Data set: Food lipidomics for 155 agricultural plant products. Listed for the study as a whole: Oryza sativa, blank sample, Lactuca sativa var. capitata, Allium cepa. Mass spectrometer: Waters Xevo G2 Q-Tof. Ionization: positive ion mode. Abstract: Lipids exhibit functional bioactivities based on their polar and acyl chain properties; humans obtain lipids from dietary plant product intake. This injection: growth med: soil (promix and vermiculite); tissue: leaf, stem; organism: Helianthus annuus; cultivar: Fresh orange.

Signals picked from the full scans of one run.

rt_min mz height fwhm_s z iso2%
3.16 775.531 2.7e3 6 1 15
3.16 424.790 2.2e3 8 2 -
3.18 796.548 1.9e3 8 1 -
3.20 856.522 1.7e5 5 1 20
3.20 827.597 8.9e3 6 1 -
3.20 430.801 5.7e3 8 2 -
3.20 465.355 2.9e3 8 1 -
3.20 482.383 2.5e3 7 - -
3.20 860.530 2.1e3 5 - -
3.22 784.548 3.7e4 5 1 11
3.22 339.270 4.1e3 5 - -
3.22 422.802 3.6e3 8 - -
3.22 872.525 3.4e3 5 1 -
3.22 409.777 3.4e3 5 2 -
3.22 401.780 3.0e3 8 - -
3.22 855.508 2.0e3 6 - -
3.24 926.580 3.1e3 3 - -
3.26 580.454 4.8e3 4 - -
3.26 384.371 2.4e3 3 - -
3.28 828.593 3.1e3 9 - -
3.28 790.553 3.4e3 8 - -
3.28 828.579 3.2e3 2 1 -
3.28 852.607 1.9e3 6 1 -
3.29 351.288 9.8e3 2 1 -
3.29 592.456 8.8e3 3 1 15
3.29 395.366 9.3e3 3 1 -
3.29 802.560 2.6e3 3 1 -
3.30 738.503 8.2e3 3 1 -
3.30 832.522 5.4e3 4 1 19
3.30 772.541 1.8e3 8 1 -
3.30 791.547 1.5e3 11 1 27
3.31 523.398 2.0e3 3 1 -
3.33 338.341 1.9e5 5 1 -
3.33 675.674 6.6e4 3 1 12
3.33 321.315 6.3e3 4 1 -
3.33 425.799 2.6e3 8 - -
3.36 858.538 4.3e4 5 1 19
3.39 397.382 4.3e4 7 1 -
3.39 594.470 2.7e4 9 1 8
3.39 597.488 3.8e3 7 - -
3.39 755.516 2.0e3 6 - -
3.43 465.356 2.0e4 6 - -
3.43 179.070 5.3e3 15 - -
3.46 551.423 3.2e5 8 1 10
3.46 568.426 5.4e4 8 - -
3.46 569.431 4.5e4 8 1 -
3.46 953.561 2.5e4 8 - -
3.46 567.419 9.4e3 8 - -
3.46 533.412 6.1e3 8 - -
3.46 193.158 1.7e3 6 - -
3.46 549.410 1.6e3 12 - -
3.49 834.535 1.6e5 8 1 -
3.49 337.273 2.0e3 12 - -
3.53 955.614 5.2e5 10 - -
3.53 833.516 1.2e4 6 - -
3.53 776.535 6.5e3 10 1 -
3.53 757.526 2.7e3 10 - -
3.53 959.585 2.0e3 8 - -
3.56 760.509 1.3e5 8 - -
3.56 571.469 8.4e4 8 1 -
3.56 743.483 7.0e4 8 - -
3.56 850.541 1.3e4 10 - -
3.60 778.535 6.3e5 9 1 -
3.60 930.613 1.7e4 7 - -
3.63 762.525 1.0e5 9 1 13
3.63 573.485 6.9e4 11 1 -
3.63 745.498 5.5e4 11 1 10
3.63 737.493 1.6e4 11 - -
3.63 1524.035 1.5e4 7 - -
3.63 1489.995 7.2e3 7 1 -
3.63 1507.016 4.9e3 11 1 -
3.67 727.508 1.3e4 9 - -
3.67 569.428 9.9e3 7 - -
3.67 767.538 7.4e3 11 - -
3.67 790.541 3.0e3 19 1 -
3.71 852.556 6.7e4 9 1 -
3.71 551.422 6.1e4 9 1 -
3.71 835.529 6.1e4 9 1 -
3.71 575.501 5.2e4 13 1 8
3.71 754.535 2.1e4 9 1 -
3.71 700.488 7.4e3 8 1 -
3.78 792.558 2.3e6 9 1 14
3.78 613.480 2.9e5 9 1 -
3.78 1567.084 1.9e5 9 1 -
3.78 1570.099 3.9e4 11 - -
3.78 775.531 2.9e4 11 1 -
3.78 335.257 2.6e4 11 - -
3.78 595.471 1.8e4 9 1 -
3.78 833.586 1.5e4 9 - -
3.78 1555.077 1.4e4 9 1 -
3.78 337.271 6.1e3 9 - -
3.78 1572.058 2.3e3 11 - -
3.81 780.550 5.3e5 9 1 -
3.81 739.510 4.6e4 11 - -
3.81 764.540 4.5e4 6 1 12
3.81 747.516 2.4e4 9 1 -
3.81 1513.034 1.8e4 13 - -
3.81 862.569 8.8e3 9 1 -
3.81 1528.057 6.7e3 11 - -
3.81 1518.052 4.9e3 9 1 -
